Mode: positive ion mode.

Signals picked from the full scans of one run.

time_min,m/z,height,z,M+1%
16.39,533.501,1.2e1,-,-
16.39,600.562,1.2e1,-,-
16.39,458.467,8.1e0,-,-
16.40,578.561,3.6e1,-,-
16.40,141.961,3.3e1,-,-
16.40,568.572,2.9e1,-,-
16.40,616.593,2.1e1,-,-
16.40,684.650,1.1e1,-,-
16.40,571.475,1.0e1,-,-
16.40,715.204,8.1e0,-,-
16.40,606.588,3.7e1,-,-
16.40,273.169,3.0e1,-,-
16.40,646.623,2.9e1,-,-
16.40,453.782,2.3e1,-,-
16.40,186.984,1.7e1,-,-
16.40,470.473,1.1e1,-,-
16.41,139.992,3.8e1,-,-
16.41,143.960,3.6e1,-,-
16.41,606.601,3.5e1,-,-
16.41,111.520,2.2e1,-,-
16.41,102.088,1.5e1,-,-
16.41,498.519,1.0e1,-,-
16.42,243.893,2.7e1,-,-
16.42,171.152,1.7e1,-,-
16.42,453.792,1.3e1,-,-
16.42,685.637,1.0e1,-,-
16.43,112.087,1.1e1,-,-
16.43,659.612,1.0e1,-,-
16.43,241.892,8.1e0,-,-
16.43,683.638,5.5e0,-,-
16.44,594.602,3.7e1,-,-
16.44,582.586,3.4e1,-,-
16.44,608.614,3.4e1,-,-
16.44,624.224,2.3e1,-,-
16.44,636.645,2.2e1,-,-
16.44,595.595,2.1e1,-,-
16.44,586.525,1.8e1,-,-
16.44,615.562,1.4e1,-,-
16.44,102.069,1.1e1,-,-
16.44,138.983,1.0e1,-,-
16.45,536.519,2.4e1,-,-
16.45,596.605,2.2e1,-,-
16.45,443.344,1.3e1,-,-
16.45,496.499,1.2e1,-,-
16.45,173.085,9.1e0,-,-
16.46,102.130,3.7e1,-,-
16.46,579.579,2.1e1,-,-
16.46,406.328,1.7e1,-,-
16.46,522.497,1.7e1,-,-
16.46,336.336,8.1e0,-,-
16.46,578.567,3.1e1,-,-
16.46,413.281,2.0e1,-,-
16.47,590.576,2.8e1,-,-
16.47,521.474,1.7e1,-,-
16.47,539.539,1.6e1,-,-
16.47,591.570,1.6e1,-,-
16.47,595.619,1.4e1,-,-
16.48,686.665,1.5e1,-,-
16.48,704.703,1.5e1,-,-
16.49,593.582,2.1e1,-,-
16.49,700.560,1.2e1,-,-
16.50,580.585,3.2e1,-,-
16.50,578.576,2.9e1,-,-
16.50,690.676,2.4e1,-,-
16.50,250.186,1.3e1,-,-
16.50,702.719,1.3e1,-,-
16.51,592.588,3.0e1,-,-
16.51,524.510,2.7e1,-,-
16.51,625.211,2.1e1,-,-
16.51,581.607,1.7e1,-,-
16.51,215.130,1.6e1,-,-
16.51,598.621,1.5e1,-,-
16.51,149.029,1.0e1,-,-
16.51,538.529,3.0e1,-,-
16.51,324.327,2.7e1,-,-
16.51,651.654,1.6e1,-,-
16.51,672.640,1.6e1,-,-
16.51,684.646,1.3e1,-,-
16.51,506.483,1.0e1,-,-
16.52,634.623,2.9e1,-,-
16.52,619.587,1.7e1,-,-
16.52,520.501,1.4e1,-,-
16.53,103.961,2.3e1,-,-
16.53,692.702,1.2e1,-,-
16.53,341.277,4.1e0,-,-
16.54,608.622,3.2e1,-,-
16.54,507.484,1.3e1,-,-
16.54,586.541,1.3e1,-,-
16.54,539.532,1.3e1,-,-
16.54,701.693,8.4e0,-,-
16.55,111.521,1.6e1,-,-
16.55,595.584,1.5e1,-,-
16.55,599.547,1.1e1,-,-
16.55,927.245,1.0e1,-,-
16.56,590.583,3.1e1,-,-
16.56,634.633,2.7e1,-,-
16.56,217.107,2.0e1,-,-
16.56,535.509,1.6e1,-,-
16.56,690.693,1.5e1,-,-
16.56,547.492,9.5e0,-,-
16.56,142.994,9.1e0,-,-
16.56,558.512,9.1e0,-,-
16.57,581.588,2.1e1,-,-
16.57,522.500,2.0e1,-,-
16.57,688.670,1.5e1,-,-
16.57,513.525,7.1e0,-,-
16.57,618.593,3.2e1,-,-
16.57,554.580,2.4e1,-,-
16.57,534.501,2.2e1,-,-
16.57,140.996,2.0e1,-,-
16.57,702.681,1.3e1,-,-
16.58,588.546,2.4e1,-,-
16.58,143.960,2.0e1,-,-
16.58,243.888,1.7e1,-,-
16.58,470.477,9.2e0,-,-
16.59,602.562,2.6e1,-,-
16.59,560.502,1.6e1,-,-
16.59,359.255,1.4e1,-,-
16.59,495.483,7.1e0,-,-
16.59,286.915,5.1e0,-,-
16.60,620.624,3.0e1,-,-
16.60,642.620,1.5e1,-,-
16.61,182.192,3.0e1,-,-
16.61,567.575,2.0e1,-,-
16.61,532.485,1.5e1,-,-
16.61,355.287,1.2e1,-,-
16.61,124.084,1.0e1,-,-
16.62,512.516,2.7e1,-,-
16.62,634.620,2.3e1,-,-
16.62,654.608,1.5e1,-,-
16.62,622.625,2.9e1,1,59
16.63,273.171,3.5e1,-,-
16.63,590.564,2.6e1,-,-
16.63,698.637,9.1e0,-,-
16.63,149.936,8.1e0,-,-
16.64,522.506,1.8e1,-,-
16.64,113.021,6.1e0,-,-
16.65,436.348,2.8e1,-,-
16.65,662.645,2.2e1,-,-
16.65,562.530,2.1e1,-,-
16.65,692.695,1.2e1,-,-
16.66,510.511,1.6e1,-,-
16.66,661.641,1.2e1,-,-
16.66,112.089,9.5e0,-,-
16.67,548.526,2.0e1,-,-
16.67,609.625,1.8e1,-,-
16.67,422.362,1.1e1,-,-
16.68,512.532,1.3e1,-,-
16.68,601.534,1.2e1,-,-
16.68,618.600,2.6e1,-,-
16.69,660.644,2.1e1,-,-
16.69,569.598,1.1e1,-,-
16.70,562.557,1.8e1,-,-
16.70,674.677,1.8e1,-,-
16.70,584.520,9.6e0,-,-
16.71,338.347,3.6e1,-,-
16.71,634.638,2.7e1,-,-
16.71,112.085,1.2e1,-,-
16.71,129.990,1.0e1,-,-
16.72,563.539,1.5e1,-,-
16.72,498.501,1.2e1,-,-
16.72,495.471,7.1e0,-,-
16.73,538.529,2.9e1,-,-
16.73,610.620,2.4e1,-,-
16.73,525.536,1.2e1,-,-
16.73,136.022,9.5e0,-,-
16.73,520.485,1.7e1,-,-
16.73,678.689,1.6e1,-,-
16.74,594.604,3.1e1,-,-
16.74,648.646,2.9e1,-,-
16.74,215.132,1.8e1,-,-
16.74,554.553,1.7e1,-,-
16.74,679.694,1.3e1,-,-
16.75,606.597,3.5e1,-,-
16.75,338.342,3.3e1,-,-
16.75,564.554,2.6e1,-,-
16.75,664.667,2.1e1,-,-
16.75,631.598,1.9e1,-,-
16.75,512.517,1.8e1,-,-
16.75,702.684,1.7e1,-,-
16.76,182.195,2.8e1,-,-
16.76,406.342,2.7e1,-,-
16.76,595.592,2.5e1,-,-
16.76,603.564,1.4e1,-,-
16.77,103.955,2.6e1,-,-
16.77,562.536,2.5e1,-,-
16.77,588.553,2.1e1,-,-
16.77,756.758,9.1e0,-,-
16.78,604.581,2.8e1,-,-
16.78,644.609,1.8e1,-,-
16.78,510.487,1.6e1,-,-
16.78,261.140,9.9e0,-,-
16.78,738.685,9.1e0,-,-
16.79,567.566,1.6e1,-,-
16.79,555.587,1.2e1,-,-
16.79,339.351,7.1e0,-,-
16.79,182.192,2.9e1,-,-
16.79,551.537,2.0e1,-,-
16.79,392.292,1.8e1,-,-
16.79,522.501,1.7e1,-,-
16.79,157.083,7.4e0,-,-
16.80,594.592,3.5e1,-,-
16.80,624.654,2.9e1,-,-
16.80,399.314,1.7e1,-,-
16.80,565.544,1.6e1,-,-
16.80,539.166,1.1e1,-,-
16.80,556.599,6.2e0,-,-
16.80,197.975,6.1e0,-,-
16.81,620.633,3.1e1,-,-
16.82,616.576,2.3e1,-,-
16.82,520.488,1.5e1,-,-
16.82,315.203,6.1e0,-,-
16.83,564.558,2.5e1,-,-
16.83,610.641,2.3e1,-,-
16.83,660.661,2.0e1,-,-
16.83,105.959,1.3e1,-,-
16.83,678.699,1.2e1,-,-
16.84,594.603,3.6e1,-,-
16.84,578.567,3.1e1,-,-
16.84,182.189,3.0e1,1,21
16.84,507.465,9.7e0,-,-
16.84,331.218,1.3e1,-,-
16.84,158.969,1.2e1,-,-
16.84,143.965,1.0e1,-,-
16.85,610.622,2.4e1,-,-
16.85,536.530,1.9e1,-,-
16.85,217.108,1.7e1,-,-
16.85,539.523,1.3e1,-,-
16.85,511.520,8.1e0,-,-
16.85,927.218,8.1e0,-,-
16.86,632.626,3.3e1,-,-
16.86,688.657,1.9e1,-,-
16.86,523.489,1.3e1,-,-
16.86,527.542,8.1e0,-,-
16.87,628.586,1.4e1,-,-
16.88,566.564,3.5e1,-,-
16.89,273.170,3.6e1,-,-
16.89,606.603,3.0e1,1,60
16.90,608.611,3.7e1,-,-
16.90,548.516,2.2e1,-,-
16.90,672.658,1.9e1,1,47
16.90,704.696,1.9e1,-,-
16.90,654.632,1.5e1,-,-
16.90,112.019,1.3e1,-,-
16.90,185.118,8.1e0,-,-
16.90,674.643,1.7e1,-,-
16.90,533.476,1.4e1,-,-
16.90,511.497,1.1e1,-,-
16.90,257.144,9.1e0,-,-
16.91,594.593,2.9e1,1,57
16.91,102.090,1.8e1,-,-
16.91,173.082,1.1e1,-,-
16.91,543.483,9.1e0,-,-
16.91,527.561,5.1e0,-,-
16.92,391.288,3.7e1,-,-
16.92,622.624,2.9e1,-,-
16.92,602.568,2.2e1,-,-
16.92,570.467,1.3e1,-,-
16.92,633.612,1.2e1,-,-
16.92,259.155,1.2e1,-,-
16.92,124.085,9.5e0,-,-
16.92,441.310,6.1e0,-,-
16.93,688.669,2.1e1,-,-
16.93,686.660,1.4e1,-,-
16.94,537.518,1.7e1,-,-
16.94,257.138,1.4e1,-,-
16.94,714.694,1.2e1,-,-
16.94,668.610,1.1e1,-,-
16.95,129.988,1.5e1,-,-
16.95,157.085,8.1e0,-,-
16.95,487.381,1.9e1,-,-
16.95,535.514,1.6e1,-,-
16.95,526.538,1.6e1,-,-
16.95,616.599,1.5e1,-,-
16.95,692.701,1.5e1,-,-
16.95,693.688,1.0e1,-,-
16.96,149.026,1.7e1,-,-
16.96,265.959,1.7e1,-,-
16.96,688.684,1.6e1,-,-
16.97,626.573,1.5e1,-,-
16.97,661.652,1.3e1,-,-
16.97,514.544,5.1e0,-,-
16.98,606.598,3.5e1,-,-
16.98,254.249,1.8e1,-,-
16.98,511.509,7.1e0,-,-
16.99,339.130,3.1e1,-,-
16.99,175.150,2.4e1,-,-
16.99,374.313,2.3e1,-,-
16.99,538.534,2.3e1,-,-
16.99,698.668,2.2e1,-,-
16.99,173.138,2.1e1,-,-
16.99,534.506,1.4e1,-,-
17.00,193.161,3.7e1,-,-
17.00,648.652,2.1e1,-,-
17.00,496.478,1.2e1,-,-
17.00,259.152,1.0e1,-,-
17.00,703.707,7.1e0,-,-
17.01,617.575,1.7e1,-,-
17.01,639.661,1.2e1,-,-
17.01,644.618,1.9e1,-,-
17.03,182.193,2.7e1,-,-
17.03,579.558,2.1e1,-,-
17.03,556.463,1.2e1,-,-
17.04,540.554,2.3e1,1,49
17.04,129.983,7.9e0,-,-
17.05,662.656,2.8e1,-,-
17.05,414.284,2.0e1,-,-
17.05,407.326,1.0e1,-,-
17.05,661.503,5.1e0,-,-
17.06,618.590,3.3e1,-,-
17.06,588.546,2.7e1,-,-
17.06,651.681,1.9e1,-,-
17.06,634.631,3.7e1,-,-
17.06,564.557,3.3e1,-,-
17.06,562.534,3.2e1,-,-
17.06,646.618,2.6e1,-,-
17.06,406.329,2.5e1,-,-
17.06,603.565,2.3e1,-,-
17.07,368.396,2.2e1,-,-
17.07,666.700,1.5e1,-,-
17.07,301.148,1.2e1,-,-
17.07,514.556,6.1e0,-,-
17.08,604.582,3.4e1,-,-
17.08,663.644,2.0e1,-,-
17.08,738.687,1.3e1,-,-
17.08,143.968,7.1e0,-,-
17.09,632.619,3.3e1,-,-
17.09,607.594,3.0e1,-,-
17.09,644.610,2.9e1,-,-
17.09,589.544,2.1e1,-,-
17.09,392.304,1.3e1,-,-
17.10,538.544,2.9e1,-,-
17.10,532.481,1.5e1,-,-
17.10,170.098,1.4e1,-,-
17.11,624.645,3.4e1,-,-
17.11,182.196,3.3e1,-,-
17.11,563.536,2.1e1,-,-
17.11,666.680,2.0e1,-,-
17.11,748.563,1.2e1,-,-
17.11,400.305,8.3e0,-,-
17.12,620.622,3.6e1,-,-
17.12,630.585,3.0e1,-,-
17.12,752.523,2.2e1,-,-
17.12,642.599,2.2e1,-,-
17.12,672.643,2.1e1,-,-
17.12,633.617,1.9e1,-,-
17.12,509.491,1.4e1,-,-
17.12,517.464,9.1e0,-,-
17.12,747.535,2.3e1,-,-
17.12,112.017,1.0e1,-,-
17.12,697.595,7.1e0,-,-
17.13,636.646,3.4e1,-,-
17.13,554.570,3.1e1,-,-
17.13,603.555,2.2e1,-,-
17.13,217.107,2.1e1,-,-
17.13,147.935,1.3e1,-,-
17.13,105.958,8.1e0,-,-
17.14,586.537,2.3e1,-,-
17.14,686.208,2.0e1,-,-
17.14,504.458,1.0e1,-,-
17.14,732.746,1.0e1,-,-
17.15,602.565,3.2e1,-,-
17.15,611.609,2.8e1,-,-
17.15,643.588,1.9e1,-,-
17.15,672.624,1.8e1,-,-
17.15,653.693,1.8e1,-,-
17.15,649.642,1.6e1,-,-
17.15,927.194,7.1e0,-,-
17.16,690.692,2.9e1,-,-
17.16,644.628,2.2e1,-,-
17.16,520.494,2.0e1,-,-
17.16,670.642,1.5e1,-,-
17.16,665.675,1.5e1,-,-
17.16,511.474,1.0e1,-,-
17.16,173.083,8.1e0,-,-
17.16,687.191,7.2e0,-,-
17.17,634.636,3.4e1,1,62
17.17,684.212,3.3e1,-,-
17.17,646.629,2.7e1,-,-
17.17,587.524,2.6e1,-,-
17.17,681.722,1.2e1,-,-
17.17,136.026,9.1e0,-,-
17.17,569.478,7.4e0,-,-
17.17,648.643,3.8e1,-,-
17.17,590.568,3.6e1,-,-
17.17,103.958,2.5e1,-,-
17.17,605.582,2.4e1,-,-
17.17,652.670,2.3e1,-,-
17.17,675.649,1.7e1,-,-
17.17,541.556,1.5e1,-,-
17.18,568.588,3.8e1,1,51
17.18,146.983,3.6e1,-,-
17.18,553.546,2.5e1,-,-
17.18,573.503,1.7e1,-,-
17.18,701.235,8.5e0,-,-
17.19,399.323,3.1e1,-,-
17.19,539.540,2.0e1,-,-
17.19,102.089,1.7e1,-,-
17.19,525.526,1.2e1,-,-
17.19,712.655,1.1e1,-,-
